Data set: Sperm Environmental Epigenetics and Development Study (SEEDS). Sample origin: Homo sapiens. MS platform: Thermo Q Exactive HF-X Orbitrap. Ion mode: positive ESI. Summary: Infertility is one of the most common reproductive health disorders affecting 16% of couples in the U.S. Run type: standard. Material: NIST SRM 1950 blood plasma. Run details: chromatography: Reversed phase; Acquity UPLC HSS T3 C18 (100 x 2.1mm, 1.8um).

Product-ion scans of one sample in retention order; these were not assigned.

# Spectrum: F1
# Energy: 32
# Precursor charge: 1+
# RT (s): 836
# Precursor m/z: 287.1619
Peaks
269.150 : 1.000
84.960 : 0.298
220.884 : 0.273
218.869 : 0.201
258.883 : 0.172
240.874 : 0.128
259.122 : 0.107
202.873 : 0.080
213.126 : 0.071
191.058 : 0.056
95.085 : 0.054
241.994 : 0.053
222.861 : 0.052
196.960 : 0.052
133.101 : 0.049
181.878 : 0.048
171.082 : 0.048
111.140 : 0.044
67.935 : 0.043
80.948 : 0.042

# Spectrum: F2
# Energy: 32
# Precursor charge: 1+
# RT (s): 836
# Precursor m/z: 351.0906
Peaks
351.091 : 1.000
322.956 : 0.651
218.869 : 0.481
304.941 : 0.441
220.884 : 0.413
202.873 : 0.368
337.128 : 0.325
84.960 : 0.174
274.980 : 0.167
230.869 : 0.112
336.933 : 0.103
203.883 : 0.091
234.898 : 0.087
258.865 : 0.086
216.888 : 0.085
272.984 : 0.083
307.126 : 0.077
286.931 : 0.076
219.872 : 0.076
84.938 : 0.070
319.224 : 0.065
201.866 : 0.060

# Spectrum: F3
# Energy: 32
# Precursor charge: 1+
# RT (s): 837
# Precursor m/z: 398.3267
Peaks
85.028 : 1.000
80.948 : 0.193
339.253 : 0.137
60.080 : 0.131

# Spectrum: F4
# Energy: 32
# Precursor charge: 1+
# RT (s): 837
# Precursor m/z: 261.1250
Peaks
261.128 : 1.000
135.012 : 0.030
153.024 : 0.018
247.049 : 0.018
233.106 : 0.017
84.959 : 0.015
205.083 : 0.014
220.880 : 0.013
246.953 : 0.011
201.044 : 0.011
214.964 : 0.010
214.921 : 0.009
169.925 : 0.008
186.928 : 0.008
232.881 : 0.007
173.053 : 0.006
205.126 : 0.006
213.953 : 0.006

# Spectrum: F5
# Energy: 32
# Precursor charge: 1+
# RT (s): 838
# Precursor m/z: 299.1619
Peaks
299.160 : 1.000
285.031 : 0.127
255.865 : 0.112
270.816 : 0.109
84.960 : 0.073
285.862 : 0.071
281.049 : 0.067
271.859 : 0.066
253.852 : 0.061
283.046 : 0.050
284.918 : 0.049
141.097 : 0.045
80.948 : 0.043
54.040 : 0.038

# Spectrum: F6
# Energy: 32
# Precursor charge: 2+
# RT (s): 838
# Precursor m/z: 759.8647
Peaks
598.891 : 1.000
439.916 : 0.403
599.892 : 0.311
757.871 : 0.261
596.899 : 0.178
453.923 : 0.132
920.854 : 0.126
405.877 : 0.125
440.915 : 0.106
612.901 : 0.103
435.921 : 0.102
584.904 : 0.100
597.906 : 0.100
600.891 : 0.085
397.903 : 0.080
377.877 : 0.075
291.803 : 0.073
437.919 : 0.071
307.802 : 0.067
759.856 : 0.065
303.805 : 0.058
423.885 : 0.057

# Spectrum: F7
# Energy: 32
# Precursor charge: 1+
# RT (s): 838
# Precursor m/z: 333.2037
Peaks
333.209 : 1.000
218.867 : 0.084
277.105 : 0.075
307.156 : 0.063
220.882 : 0.044
91.054 : 0.041
84.960 : 0.037
202.870 : 0.029
287.191 : 0.028
248.098 : 0.026
274.934 : 0.025
80.948 : 0.023
70.064 : 0.021

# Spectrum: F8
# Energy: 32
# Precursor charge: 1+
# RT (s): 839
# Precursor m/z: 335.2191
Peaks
335.219 : 1.000
335.138 : 0.036
335.405 : 0.007

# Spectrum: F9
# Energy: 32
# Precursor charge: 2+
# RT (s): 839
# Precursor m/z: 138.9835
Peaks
249.714 : 1.000
273.276 : 0.839

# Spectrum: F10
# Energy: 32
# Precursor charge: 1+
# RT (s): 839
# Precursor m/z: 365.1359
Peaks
365.134 : 1.000
336.933 : 0.136
218.869 : 0.098
202.873 : 0.046
220.882 : 0.035
80.948 : 0.028
318.921 : 0.025
218.105 : 0.017
219.870 : 0.014

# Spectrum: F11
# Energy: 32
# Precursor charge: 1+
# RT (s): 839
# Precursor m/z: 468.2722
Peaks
296.258 : 1.000
468.273 : 0.869
278.249 : 0.508
314.269 : 0.457
450.261 : 0.371
407.222 : 0.246
155.012 : 0.187
80.948 : 0.161
299.176 : 0.155

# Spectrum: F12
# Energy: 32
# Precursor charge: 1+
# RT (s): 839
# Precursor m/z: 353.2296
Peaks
353.234 : 1.000
306.941 : 0.048
81.071 : 0.045

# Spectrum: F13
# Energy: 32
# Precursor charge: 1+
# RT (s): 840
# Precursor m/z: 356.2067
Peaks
356.202 : 1.000
86.096 : 0.181
162.113 : 0.082
267.117 : 0.078
58.066 : 0.070
302.828 : 0.069
82.945 : 0.067
100.113 : 0.067
165.093 : 0.067
308.970 : 0.056
74.084 : 0.053

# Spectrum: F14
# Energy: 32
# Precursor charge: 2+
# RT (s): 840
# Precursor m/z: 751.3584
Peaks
598.889 : 1.000
439.918 : 0.432
757.865 : 0.378
599.885 : 0.326
596.898 : 0.291
405.880 : 0.222
1417.645 : 0.189
552.853 : 0.175
1110.200 : 0.169
320.945 : 0.147

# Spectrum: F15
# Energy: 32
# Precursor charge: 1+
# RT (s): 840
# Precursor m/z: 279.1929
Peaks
149.023 : 1.000
279.192 : 0.070
167.034 : 0.066
71.086 : 0.037
57.070 : 0.031
251.117 : 0.018
233.110 : 0.014
235.011 : 0.010

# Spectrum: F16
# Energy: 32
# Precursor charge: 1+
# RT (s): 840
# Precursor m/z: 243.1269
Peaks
229.112 : 1.000
211.101 : 0.185
243.130 : 0.118
56.965 : 0.076
71.952 : 0.033
196.973 : 0.029
220.883 : 0.025
229.012 : 0.024
72.959 : 0.022
84.961 : 0.017
202.874 : 0.016
105.035 : 0.016
99.082 : 0.014
214.973 : 0.012
182.942 : 0.011
224.969 : 0.010

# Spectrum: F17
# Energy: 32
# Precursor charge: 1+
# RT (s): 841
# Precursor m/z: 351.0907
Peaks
351.091 : 1.000
322.955 : 0.543
218.868 : 0.441
202.874 : 0.383
220.884 : 0.377
304.943 : 0.374
241.074 : 0.258
333.177 : 0.239
213.080 : 0.229
337.130 : 0.123
223.064 : 0.121
274.977 : 0.120
231.091 : 0.095
139.016 : 0.090
84.960 : 0.090
319.221 : 0.084
285.101 : 0.084
258.861 : 0.075
80.948 : 0.070
243.092 : 0.063
201.867 : 0.057
185.048 : 0.055

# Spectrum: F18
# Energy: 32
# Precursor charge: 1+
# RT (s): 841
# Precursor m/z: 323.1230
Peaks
323.120 : 1.000
62.982 : 0.676
208.884 : 0.369
308.936 : 0.277
277.104 : 0.254
72.937 : 0.187
263.091 : 0.186
210.998 : 0.175
218.869 : 0.164
190.873 : 0.156
196.971 : 0.138
245.081 : 0.126
295.111 : 0.112
220.881 : 0.105
55.934 : 0.104
84.937 : 0.096
206.865 : 0.091
224.878 : 0.079
90.948 : 0.071
235.024 : 0.066
276.095 : 0.060
145.016 : 0.059

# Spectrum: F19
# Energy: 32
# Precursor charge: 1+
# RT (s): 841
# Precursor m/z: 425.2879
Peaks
425.293 : 1.000
80.948 : 0.445
215.089 : 0.307
179.178 : 0.212

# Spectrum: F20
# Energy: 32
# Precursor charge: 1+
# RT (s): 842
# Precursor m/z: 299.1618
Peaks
235.068 : 1.000
285.034 : 0.939
271.141 : 0.711
270.819 : 0.644
285.864 : 0.642
255.863 : 0.631
80.948 : 0.602
253.853 : 0.541
267.090 : 0.521
248.812 : 0.439
57.047 : 0.436
147.118 : 0.436
111.108 : 0.364

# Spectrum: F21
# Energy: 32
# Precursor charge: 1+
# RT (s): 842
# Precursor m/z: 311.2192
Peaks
311.220 : 1.000
225.045 : 0.022
218.866 : 0.021
80.948 : 0.019
84.960 : 0.018
284.883 : 0.014
279.235 : 0.013
296.919 : 0.013
82.945 : 0.013
208.883 : 0.012
73.046 : 0.012
238.261 : 0.011
279.074 : 0.011
261.179 : 0.010
95.086 : 0.009

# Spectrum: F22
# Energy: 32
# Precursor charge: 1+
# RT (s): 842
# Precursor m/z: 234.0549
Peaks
145.050 : 1.000
202.048 : 0.902
174.053 : 0.516
220.029 : 0.277
90.948 : 0.273
173.049 : 0.272
84.960 : 0.210
156.042 : 0.203
71.929 : 0.196
142.979 : 0.176
128.965 : 0.175
192.063 : 0.155
201.043 : 0.154
72.938 : 0.147
102.949 : 0.146
132.958 : 0.141
55.935 : 0.135
118.943 : 0.126
158.975 : 0.125
172.990 : 0.118

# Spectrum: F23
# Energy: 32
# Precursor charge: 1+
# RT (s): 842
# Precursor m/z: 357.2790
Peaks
357.283 : 1.000
201.165 : 0.161
147.118 : 0.159
149.134 : 0.133
161.134 : 0.132
135.118 : 0.126
109.102 : 0.114
261.188 : 0.108
121.102 : 0.103
202.874 : 0.101
107.085 : 0.100
119.085 : 0.099
95.086 : 0.098
215.180 : 0.089
290.964 : 0.088
218.870 : 0.083
163.149 : 0.079
308.977 : 0.076
189.166 : 0.074
247.170 : 0.073
175.149 : 0.071
296.951 : 0.068

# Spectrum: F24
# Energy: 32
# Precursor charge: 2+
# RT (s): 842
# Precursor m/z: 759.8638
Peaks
598.891 : 1.000
439.915 : 0.385
599.894 : 0.312
757.866 : 0.273
600.894 : 0.120
405.872 : 0.118
584.905 : 0.117
612.897 : 0.112
435.920 : 0.103
453.924 : 0.095
920.842 : 0.089
397.908 : 0.084
596.893 : 0.080
440.911 : 0.074
291.807 : 0.061
759.863 : 0.059
423.891 : 0.052
743.886 : 0.052
331.803 : 0.050
538.871 : 0.049
276.949 : 0.048
279.807 : 0.046

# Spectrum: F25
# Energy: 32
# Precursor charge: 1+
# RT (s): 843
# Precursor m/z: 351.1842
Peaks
322.957 : 1.000
333.176 : 0.787
218.868 : 0.755
304.940 : 0.734
241.074 : 0.724
202.873 : 0.695
220.884 : 0.603
213.081 : 0.534
231.090 : 0.333
274.979 : 0.272
223.064 : 0.254
255.090 : 0.197
185.049 : 0.195
195.070 : 0.193
337.131 : 0.182
259.085 : 0.179
267.089 : 0.176
336.933 : 0.171
257.105 : 0.165
258.860 : 0.157
219.873 : 0.154
84.960 : 0.136

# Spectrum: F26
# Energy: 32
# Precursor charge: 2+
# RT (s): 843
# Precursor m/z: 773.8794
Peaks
598.891 : 1.000
439.915 : 0.435
599.891 : 0.316
757.870 : 0.314
916.843 : 0.262
584.914 : 0.183
917.859 : 0.182
453.925 : 0.148
596.887 : 0.130
435.928 : 0.119
612.893 : 0.115
758.870 : 0.115
405.874 : 0.111
771.875 : 0.096
397.902 : 0.090
930.812 : 0.082
918.827 : 0.081
743.889 : 0.075
600.895 : 0.071
582.898 : 0.069
437.923 : 0.067
303.805 : 0.064

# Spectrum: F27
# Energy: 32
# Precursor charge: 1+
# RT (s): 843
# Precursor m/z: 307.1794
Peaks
247.122 : 1.000
229.112 : 0.820
220.878 : 0.435
222.883 : 0.404
80.948 : 0.316
278.848 : 0.288
202.872 : 0.268
84.960 : 0.264
218.868 : 0.263
302.776 : 0.193
206.889 : 0.166
260.903 : 0.155
203.873 : 0.149
204.874 : 0.139
67.935 : 0.134
104.114 : 0.131

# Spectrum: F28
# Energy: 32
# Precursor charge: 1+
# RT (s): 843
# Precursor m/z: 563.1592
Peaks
517.154 : 1.000
401.142 : 0.818
499.139 : 0.794
80.948 : 0.612
157.955 : 0.521
204.111 : 0.502

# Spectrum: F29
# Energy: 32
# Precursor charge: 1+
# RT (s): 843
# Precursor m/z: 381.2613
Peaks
109.102 : 1.000
145.101 : 0.974
171.064 : 0.919
127.037 : 0.875
159.117 : 0.815
255.210 : 0.779
227.181 : 0.766
107.086 : 0.723
363.307 : 0.685
119.086 : 0.678
80.948 : 0.668
173.133 : 0.668
321.245 : 0.628
95.086 : 0.628
161.134 : 0.568
213.166 : 0.549
129.052 : 0.549
199.149 : 0.480
121.100 : 0.476
131.087 : 0.437
253.197 : 0.430
81.069 : 0.424

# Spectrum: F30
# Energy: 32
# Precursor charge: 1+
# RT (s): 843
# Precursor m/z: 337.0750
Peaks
337.077 : 1.000
218.869 : 0.121
202.874 : 0.075
220.884 : 0.063
308.969 : 0.043
322.923 : 0.040
208.884 : 0.036
290.963 : 0.036
190.873 : 0.028
209.116 : 0.023
230.869 : 0.021
248.877 : 0.020
258.867 : 0.020
216.892 : 0.018
308.896 : 0.017
219.874 : 0.017
67.935 : 0.016
242.905 : 0.016
234.900 : 0.015
201.865 : 0.015
144.961 : 0.013
276.872 : 0.013
